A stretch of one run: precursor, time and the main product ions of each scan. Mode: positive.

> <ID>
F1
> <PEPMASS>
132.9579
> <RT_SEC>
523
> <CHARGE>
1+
peak_mz;Abund
73.0188;18
86.1204;129
87.0294;160
87.9858;76
88.9734;1000
90.0905;57
100.1332;14
101.0130;589
105.0713;164
115.0508;44

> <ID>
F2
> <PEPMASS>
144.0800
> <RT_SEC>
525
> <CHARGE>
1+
peak_mz;Abund
72.0557;32
74.0790;40
84.0929;535
85.1161;44
86.1199;29
98.1378;855
99.1269;291
100.1321;98
101.0906;250
102.0382;115
106.1054;24
108.0953;19
109.1390;40
111.1505;71
113.0659;55
114.0439;20
115.0804;28
117.0840;334
126.1290;458
127.0419;1000
128.9128;61
130.0355;28

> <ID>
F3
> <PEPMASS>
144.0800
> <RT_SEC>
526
peak_mz;Abund
58.0269;43
70.0789;46
84.0843;580
85.0067;46
86.0994;72
98.1260;794
101.0414;161
102.0901;28
109.0836;39
111.0644;112
112.0951;882
113.0637;35
114.0536;25
117.1310;477
118.1318;47
126.1368;367
127.0935;1000

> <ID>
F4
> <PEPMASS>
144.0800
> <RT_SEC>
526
peak_mz;Abund
71.0924;14
84.9631;37
99.1013;323
101.0832;71
102.9221;17
111.1122;62
112.1461;337
115.1308;33
117.1037;368
127.0804;1000

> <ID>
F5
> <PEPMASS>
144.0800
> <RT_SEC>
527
peak_mz;Abund
80.0881;28
83.1075;62
85.0242;68
89.0318;13
89.9843;14
99.0901;312
101.0972;206
102.0464;51
112.0617;472
113.0493;15
115.1097;57
116.1366;335
117.1496;754
118.1405;100
127.0320;1000

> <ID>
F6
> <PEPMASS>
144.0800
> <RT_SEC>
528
peak_mz;Abund
71.0509;10
99.0875;392
100.9225;15
112.1447;419
117.1441;422
125.0425;21
126.0952;97
127.0256;1000
128.1388;39
137.1706;44

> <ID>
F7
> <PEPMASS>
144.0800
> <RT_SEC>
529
peak_mz;Abund
84.0768;123
99.0920;233
101.1021;94
112.0902;213
113.9621;14
115.0614;26
116.0493;52
117.1498;431
118.1046;30
126.1620;71
127.0423;1000
129.0766;37
130.0746;32

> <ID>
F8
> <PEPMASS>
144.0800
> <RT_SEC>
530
peak_mz;Abund
84.8988;23
88.1234;46
99.0894;268
101.0475;67
102.1056;35
110.9206;16
112.1261;196
126.0776;94
127.0914;1000

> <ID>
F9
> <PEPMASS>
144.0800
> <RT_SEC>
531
peak_mz;Abund
71.0614;24
97.0405;22
99.0799;289
101.9498;20
104.1017;25
109.1179;17
111.1028;23
112.1425;349
113.1404;14
115.0159;12
117.1561;363
118.0574;41
126.0590;55
127.1179;1000
130.9988;102

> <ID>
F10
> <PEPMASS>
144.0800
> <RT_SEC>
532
peak_mz;Abund
88.0690;30
98.1198;59
100.0849;14
101.0999;28
111.1078;78
114.9644;41
117.1482;260
118.0984;14
126.1272;80
127.0241;1000
128.0863;26

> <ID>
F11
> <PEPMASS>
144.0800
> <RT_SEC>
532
peak_mz;Abund
85.0832;56
88.1170;16
100.1247;72
102.9207;25
112.9638;15
126.1130;70
127.1710;1000
128.0764;18
129.0646;13

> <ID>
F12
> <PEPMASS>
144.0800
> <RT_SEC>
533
peak_mz;Abund
74.0828;16
85.1204;71
88.1108;26
98.1162;209
99.0642;356
101.0764;14
109.1192;12
111.0880;17
112.0457;211
112.9455;21
113.9839;24
115.0765;33
116.1506;81
117.0717;266
118.0805;12
126.0270;97
127.0671;1000
130.1481;18

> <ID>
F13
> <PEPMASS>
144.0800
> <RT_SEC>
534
peak_mz;Abund
87.0611;13
101.0146;62
102.1182;19
113.0550;14
115.0381;23
116.1242;79
117.1524;112
118.1007;15
127.0702;1000

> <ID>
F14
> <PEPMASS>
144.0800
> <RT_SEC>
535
peak_mz;Abund
85.1113;48
101.0800;47
102.0539;15
115.0966;52
117.1557;55
122.0194;16
126.9948;1000

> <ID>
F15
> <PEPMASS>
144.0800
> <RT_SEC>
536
peak_mz;Abund
85.1115;32
99.0566;344
102.0347;33
112.0871;349
113.1130;36
115.1048;33
126.0429;93
127.1103;1000

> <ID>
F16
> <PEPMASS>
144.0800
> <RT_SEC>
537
peak_mz;Abund
84.1146;169
85.0841;21
99.0635;389
101.0350;22
102.0961;84
112.0855;372
112.9302;19
115.0478;33
116.0985;79
117.0910;101
126.1697;96
127.0802;1000

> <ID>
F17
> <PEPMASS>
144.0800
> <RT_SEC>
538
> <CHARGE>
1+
peak_mz;Abund
101.0301;31
113.1348;15
115.1067;17
117.1346;69
126.1521;88
127.1152;1000

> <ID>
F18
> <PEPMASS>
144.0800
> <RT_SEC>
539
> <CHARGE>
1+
peak_mz;Abund
85.0966;12
88.1016;17
99.0538;298
100.1023;27
101.0167;31
102.0731;27
109.0789;19
111.0820;24
112.0706;279
113.0967;47
115.1355;30
116.1344;70
126.0490;115
127.0290;1000

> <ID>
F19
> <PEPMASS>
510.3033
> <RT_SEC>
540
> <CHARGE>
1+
peak_mz;Abund
260.3104;12
290.3298;320
291.3306;23
308.3820;269
309.3689;19
355.3721;10
373.3826;151
374.3123;13
383.4119;18
393.3925;303
394.3199;32
403.3480;37
422.4045;65
439.3516;27
464.3522;34
465.3389;12
474.3593;26
475.3055;67
481.3145;12
492.4825;1000
493.3466;62

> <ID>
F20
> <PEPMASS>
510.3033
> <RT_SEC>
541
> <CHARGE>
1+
peak_mz;Abund
260.2967;10
284.3166;71
290.3193;265
291.2960;10
308.3232;219
373.3689;132
383.3388;12
393.3744;282
394.3937;12
403.3263;31
422.3566;24
439.3248;25
464.3582;30
474.3115;24
475.3108;57
481.3383;13
491.4827;28
492.4906;1000
493.2761;28

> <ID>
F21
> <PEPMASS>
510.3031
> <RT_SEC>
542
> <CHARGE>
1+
peak_mz;Abund
260.3242;10
373.4569;133
383.4480;15
393.4638;271
394.4763;13
403.4146;33
422.4495;31
439.4318;24
464.4375;30
474.4418;28
475.3918;55
481.3958;17
491.4041;29
492.5834;1000
493.3613;29

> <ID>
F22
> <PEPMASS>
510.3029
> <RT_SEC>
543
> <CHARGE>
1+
peak_mz;Abund
284.3507;74
290.3170;256
308.3276;212
373.4090;136
383.3926;13
393.4107;272
394.3950;13
403.3007;31
422.3578;25
439.3373;24
464.3701;28
474.3337;24
475.3237;58
481.3346;16
491.4371;29
492.5136;1000
493.3400;28

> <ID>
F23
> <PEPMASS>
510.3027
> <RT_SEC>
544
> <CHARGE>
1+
peak_mz;Abund
284.3458;68
290.3281;252
308.3494;211
373.3882;128
383.4119;13
393.4144;256
403.3589;31
422.4070;22
439.3641;24
464.3683;28
474.4096;24
475.3563;51
481.3673;15
492.5136;1000
493.3347;22

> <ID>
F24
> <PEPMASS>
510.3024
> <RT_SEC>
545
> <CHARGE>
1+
peak_mz;Abund
234.2800;24
284.3196;71
290.3167;228
308.3025;196
373.3845;126
383.3233;11
393.3879;244
403.3495;27
422.3853;16
439.3329;22
464.3740;27
474.3533;19
475.2988;53
481.3262;11
491.4955;22
492.5356;1000
493.3056;14

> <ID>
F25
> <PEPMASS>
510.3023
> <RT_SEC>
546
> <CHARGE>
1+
peak_mz;Abund
166.1911;30
203.2149;62
206.2291;34
223.2790;438
234.2720;44
239.2877;38
284.3047;121
290.2929;406
308.2999;349
373.3785;259
383.3579;24
393.3743;459
403.3636;51
422.4165;21
439.3491;46
464.3618;52
465.3195;19
474.3435;40
475.3259;93
491.4865;37
492.3139;1000
493.0325;44

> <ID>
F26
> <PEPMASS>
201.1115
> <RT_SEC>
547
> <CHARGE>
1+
peak_mz;Abund
111.0888;253
129.0825;832
143.0665;12
145.1853;20
147.1017;79
153.1758;18
155.0906;52
157.1468;28
158.0601;12
159.0929;26
165.1292;19
169.0468;51
171.0846;47
172.1020;12
173.0920;54
183.1140;1000
184.0905;24
186.2123;34
187.2189;10

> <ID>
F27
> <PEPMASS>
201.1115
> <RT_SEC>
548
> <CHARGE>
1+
peak_mz;Abund
101.1345;42
111.0837;291
129.0649;902
141.1375;11
142.1789;18
145.1471;23
147.0576;54
153.0873;22
155.1146;64
156.0199;13
156.9772;38
158.1000;16
159.1979;19
165.2046;19
168.9901;67
171.0358;40
172.0332;10
173.0845;42
183.0761;1000
184.0240;20
186.1435;31

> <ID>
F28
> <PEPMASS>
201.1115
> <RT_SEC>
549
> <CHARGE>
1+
peak_mz;Abund
111.0942;255
129.0824;862
143.1349;11
145.1261;36
147.1560;75
153.1537;21
155.1348;49
156.1762;15
156.9632;24
165.1091;17
168.9986;61
171.1060;20
172.0840;14
173.1381;50
183.1089;1000
184.1044;18
186.1937;23

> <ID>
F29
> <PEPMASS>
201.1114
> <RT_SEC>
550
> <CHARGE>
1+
peak_mz;Abund
101.1115;34
111.0955;274
129.0864;935
147.0341;85
153.1031;24
155.0528;48
156.1586;12
157.1215;20
159.1679;14
165.1250;28
169.0508;70
171.0144;30
172.0099;12
173.0452;52
183.0734;1000
183.9800;15
186.1432;29

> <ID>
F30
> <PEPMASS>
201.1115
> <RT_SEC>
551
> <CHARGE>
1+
peak_mz;Abund
111.0961;241
128.1112;26
129.0847;848
142.1747;26
147.0888;73
155.1055;58
157.0926;34
159.1575;20
165.1509;17
169.0999;47
170.9555;30
173.1318;34
183.0890;1000
184.0580;21
186.0624;21

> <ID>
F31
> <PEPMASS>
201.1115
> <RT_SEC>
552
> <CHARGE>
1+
peak_mz;Abund
86.1137;24
111.0787;224
129.0815;794
147.1047;56
153.0895;26
155.1143;55
156.0738;11
157.0856;26
165.1470;24
169.0185;57
171.0573;31
172.1430;15
173.1495;41
174.2206;12
183.1211;1000
184.0996;19
186.0993;16
192.1864;10

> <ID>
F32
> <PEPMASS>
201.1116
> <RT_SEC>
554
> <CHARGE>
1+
peak_mz;Abund
111.1021;273
129.0651;832
137.1801;10
142.1770;23
147.1199;62
155.1514;44
156.1744;22
157.1198;28
159.1331;20
160.2107;13
165.1415;24
169.1178;66
171.0949;49
172.1155;13
173.0763;38
183.0923;1000
184.1535;11
186.2044;15

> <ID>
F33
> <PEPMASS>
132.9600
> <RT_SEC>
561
peak_mz;Abund
88.0557;92
88.9383;1000
90.0684;76
100.9828;419
105.1210;134
115.1238;23
119.0530;21

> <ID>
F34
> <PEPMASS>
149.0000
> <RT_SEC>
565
peak_mz;Abund
107.1067;103
117.0301;280
119.0471;17
121.0405;1000
122.0806;12
131.0578;43
135.0402;15

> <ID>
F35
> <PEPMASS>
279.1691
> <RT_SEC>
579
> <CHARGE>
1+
peak_mz;Abund
120.1390;66
149.0346;35
166.1056;1000
205.0343;39
233.2067;184
251.2540;14
261.2228;65

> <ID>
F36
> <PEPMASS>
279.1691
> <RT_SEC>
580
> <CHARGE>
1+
peak_mz;Abund
86.1185;618
120.1084;66
149.0365;36
166.0735;1000
205.0054;33
233.1937;172
251.1932;12
261.2003;75

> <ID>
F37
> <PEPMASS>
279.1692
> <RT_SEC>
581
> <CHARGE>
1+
peak_mz;Abund
120.1109;70
149.0515;45
166.0952;1000
205.1325;45
233.2001;182
251.2414;14
261.2097;78

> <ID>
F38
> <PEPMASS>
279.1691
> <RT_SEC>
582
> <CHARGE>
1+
peak_mz;Abund
120.1071;57
149.0756;45
166.1078;1000
201.0102;12
205.0068;48
233.2262;173
251.3099;11
261.2446;66

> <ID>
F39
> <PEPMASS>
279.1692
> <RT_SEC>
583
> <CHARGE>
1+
peak_mz;Abund
86.1120;605
120.1032;58
148.9785;52
166.1105;1000
205.0246;53
233.1912;176
251.1632;16
261.1527;65

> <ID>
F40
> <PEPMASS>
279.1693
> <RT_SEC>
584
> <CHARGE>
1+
peak_mz;Abund
120.1506;58
149.0564;49
166.1320;1000
205.0797;54
233.1839;174
251.1472;14
261.2205;66

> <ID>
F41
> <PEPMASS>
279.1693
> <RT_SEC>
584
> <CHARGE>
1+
peak_mz;Abund
120.1010;64
149.0346;60
166.0961;1000
201.0967;13
205.0448;56
233.1884;182
251.1950;14
261.1891;76

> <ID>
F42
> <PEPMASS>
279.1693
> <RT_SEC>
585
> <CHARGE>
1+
peak_mz;Abund
120.1232;62
149.0546;68
166.0602;1000
201.0178;11
205.0460;56
233.1740;185
251.2028;14
261.2198;73

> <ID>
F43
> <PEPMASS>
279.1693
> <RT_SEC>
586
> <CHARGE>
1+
peak_mz;Abund
120.1457;58
149.0577;62
166.1068;1000
205.0439;75
233.2104;183
251.1998;14
261.2360;82
262.2083;11

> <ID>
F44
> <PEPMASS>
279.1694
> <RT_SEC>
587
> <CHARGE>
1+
peak_mz;Abund
120.1138;51
149.0599;75
166.0963;1000
201.0411;17
205.0646;70
233.2032;188
247.2256;11
251.2699;20
261.1962;75
262.1375;13

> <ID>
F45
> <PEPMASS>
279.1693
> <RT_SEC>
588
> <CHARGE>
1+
peak_mz;Abund
120.1335;52
149.0343;74
166.1286;1000
201.0013;15
205.0458;90
223.0842;11
233.1954;181
247.1165;11
251.1780;19
261.1650;70

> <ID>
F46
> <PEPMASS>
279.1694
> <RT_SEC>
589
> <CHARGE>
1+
peak_mz;Abund
120.1328;51
149.0659;102
166.1262;1000
201.0564;23
205.0605;107
223.2335;12
233.2050;180
247.0513;15
251.1756;18
261.2008;84
262.2255;14

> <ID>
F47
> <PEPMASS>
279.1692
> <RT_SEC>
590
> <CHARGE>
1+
peak_mz;Abund
120.1279;54
149.0643;127
166.0824;1000
166.8723;13
201.0453;31
205.0508;144
223.1117;15
233.1778;189
247.1535;20
251.1506;25
261.2315;95
262.2681;18

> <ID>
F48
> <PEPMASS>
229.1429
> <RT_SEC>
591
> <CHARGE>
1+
peak_mz;Abund
71.0870;17
99.0849;10
111.0550;50
129.1010;348
147.0796;441
173.1829;14
183.0676;32
185.1926;19
186.1451;20
187.0804;15
193.1017;111
197.1055;50
199.0342;20
201.0844;39
211.1408;1000

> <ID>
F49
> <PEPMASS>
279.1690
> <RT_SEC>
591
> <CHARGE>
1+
peak_mz;Abund
120.1626;52
144.1752;13
149.0858;194
166.1517;1000
201.0959;37
205.1129;185
223.1441;25
233.2017;187
235.2085;14
247.1319;33
251.2647;22
261.2764;99
262.2035;21

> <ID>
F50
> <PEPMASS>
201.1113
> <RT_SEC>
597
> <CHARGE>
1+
peak_mz;Abund
101.0681;48
111.1050;319
129.0742;910
131.1496;14
147.0783;55
153.1494;23
155.0621;56
156.1602;14
157.1165;44
158.0426;19
159.0413;39
165.1751;48
169.0834;104
171.1042;43
172.0244;13
173.1115;123
174.1205;11
183.1016;1000
184.1057;36
187.1706;30

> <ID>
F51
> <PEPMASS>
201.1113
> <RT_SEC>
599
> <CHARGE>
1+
peak_mz;Abund
101.0780;56
111.0559;276
119.0926;12
129.0599;908
131.1575;10
139.1140;10
141.0341;12
145.0399;30
147.1806;57
155.1527;69
157.0605;25
158.1082;19
159.0903;46
165.1486;17
169.0646;73
171.0948;29
172.0678;13
173.0248;86
183.0629;1000
184.0132;30

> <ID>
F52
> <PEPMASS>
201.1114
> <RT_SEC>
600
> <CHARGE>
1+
peak_mz;Abund
101.0386;55
111.0757;322
129.0327;855
141.1435;11
142.1747;14
143.0464;14
145.1205;32
147.0063;65
155.0173;48
157.0637;26
158.0892;12
159.0451;41
165.0664;22
169.0368;103
171.0573;36
172.9608;117
183.1068;1000
184.0430;19
186.0877;10

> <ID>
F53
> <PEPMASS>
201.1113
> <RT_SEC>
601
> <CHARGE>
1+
peak_mz;Abund
101.1155;55
129.0794;823
131.1550;12
147.1555;73
153.1707;15
155.1071;39
156.1437;12
157.1403;31
158.1657;13
159.1452;46
165.1724;23
169.0288;79
170.9256;44
173.1019;100
174.1696;11
183.1187;1000
184.1620;18
187.0101;12

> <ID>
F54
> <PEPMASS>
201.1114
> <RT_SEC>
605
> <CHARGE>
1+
peak_mz;Abund
111.0921;260
119.0547;10
129.0822;867
131.0765;12
137.1502;13
139.1735;10
141.1532;14
145.1260;20
147.0551;59
153.1382;24
155.1534;55
156.1862;13
157.0992;43
158.0904;16
165.1414;18
169.0721;100
170.1338;10
171.0350;50
173.1131;60
183.1277;1000
184.1878;20
187.1874;14

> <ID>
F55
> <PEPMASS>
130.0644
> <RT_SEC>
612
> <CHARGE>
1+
peak_mz;Abund
68.0274;27
81.0951;25
83.0760;64
86.0437;385
87.0145;1000
91.0439;25
94.1197;20
95.0562;17
97.0218;11
98.0983;361
99.0878;185
100.0777;73
101.0384;157
112.1079;675
113.1228;397

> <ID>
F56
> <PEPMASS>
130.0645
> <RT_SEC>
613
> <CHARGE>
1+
peak_mz;Abund
69.0477;15
74.0946;378
84.0958;1000
85.0381;100
86.0468;98
86.9968;369
91.1167;17
101.1167;61
103.1320;48
110.0691;27
112.1012;203
113.1302;131

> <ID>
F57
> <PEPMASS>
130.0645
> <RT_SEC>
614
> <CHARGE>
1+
peak_mz;Abund
84.1081;1000
85.0356;117
87.0334;385
98.1111;76
102.1255;268
121.0991;12

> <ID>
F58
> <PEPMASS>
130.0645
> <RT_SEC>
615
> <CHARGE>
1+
peak_mz;Abund
58.0204;31
70.0912;58
83.1114;13
84.0784;1000
86.0415;150
87.0161;379
99.1016;122
103.1340;75
110.0488;18
112.1239;264
113.1200;92
115.1202;10

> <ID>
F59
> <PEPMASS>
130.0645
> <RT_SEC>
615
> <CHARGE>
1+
peak_mz;Abund
58.0729;23
84.0803;1000
85.0950;85
86.0416;107
86.9634;363
91.1144;34
99.1036;65
101.0943;32
103.1003;80
104.1295;12
110.1343;13
112.0567;232
113.0965;143
114.0931;20
115.1064;11

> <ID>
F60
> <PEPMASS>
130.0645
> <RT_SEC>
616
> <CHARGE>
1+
peak_mz;Abund
58.0345;31
72.0872;22
74.0348;363
84.0552;1000
85.0431;130
86.0929;183
86.9961;292
91.1254;14
99.1373;96
100.0622;19
101.1037;49
102.1004;252
111.1114;20
112.1477;266
113.1459;136

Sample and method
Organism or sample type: Homo sapiens
Acquired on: LTQ Orbitrap Velos (Thermo Scientific)
Material: maternal plasma
Dataset: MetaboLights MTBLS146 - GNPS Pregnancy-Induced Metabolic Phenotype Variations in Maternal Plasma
